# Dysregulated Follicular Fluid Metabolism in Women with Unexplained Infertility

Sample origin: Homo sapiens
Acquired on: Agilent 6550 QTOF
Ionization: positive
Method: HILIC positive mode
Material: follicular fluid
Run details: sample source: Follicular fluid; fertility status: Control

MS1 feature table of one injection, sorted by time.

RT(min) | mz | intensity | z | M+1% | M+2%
16.85 | 456.2391 | 2.6e3 | - | - | -
16.85 | 355.0142 | 2.6e3 | - | - | -
16.92 | 537.3889 | 1.1e4 | 1 | 40 | -
16.92 | 515.4076 | 9.1e3 | - | - | -
16.92 | 532.4312 | 6.7e3 | - | - | -
16.92 | 758.5613 | 5.2e3 | - | - | -
16.92 | 509.4988 | 3.7e3 | - | - | -
16.92 | 470.2526 | 3.6e3 | - | - | -
16.92 | 595.3644 | 3.6e3 | - | - | -
16.92 | 665.5763 | 3.4e3 | - | - | -
16.92 | 330.1936 | 3.2e3 | - | - | -
16.92 | 375.2574 | 2.9e3 | - | - | -
16.92 | 307.1281 | 2.0e3 | - | - | -
16.92 | 195.1472 | 1.9e3 | - | - | -
16.92 | 553.2967 | 1.8e3 | - | - | -
16.98 | 282.2762 | 8.0e3 | - | - | -
16.98 | 344.2088 | 7.7e3 | 1 | 33 | -
16.98 | 610.6175 | 4.7e3 | - | - | -
16.98 | 680.4742 | 4.0e3 | - | - | -
16.98 | 281.2918 | 3.3e3 | - | - | -
16.98 | 299.1468 | 3.1e3 | - | - | -
16.98 | 540.5325 | 3.1e3 | - | - | -
16.98 | 760.5761 | 3.0e3 | - | - | -
16.98 | 398.2053 | 2.8e3 | - | - | -
16.98 | 241.2014 | 2.7e3 | - | - | -
16.98 | 272.1009 | 1.9e3 | - | - | -
16.98 | 535.2864 | 1.9e3 | - | - | -
16.98 | 141.1005 | 1.8e3 | - | - | -
16.98 | 462.2679 | 1.5e3 | - | - | -
17.05 | 786.5935 | 7.4e3 | 1 | 57 | -
17.05 | 774.5933 | 5.4e3 | 1 | 58 | -
17.05 | 638.6488 | 4.0e3 | - | - | -
17.05 | 481.1814 | 2.6e3 | - | - | -
17.05 | 366.0842 | 2.3e3 | - | - | -
17.05 | 746.5620 | 2.0e3 | - | - | -
17.05 | 512.4983 | 2.0e3 | - | - | -
17.05 | 367.1677 | 1.9e3 | - | - | -
17.11 | 647.4530 | 6.5e3 | - | - | -
17.11 | 628.5446 | 3.8e3 | - | - | -
17.11 | 369.1844 | 3.6e3 | - | - | -
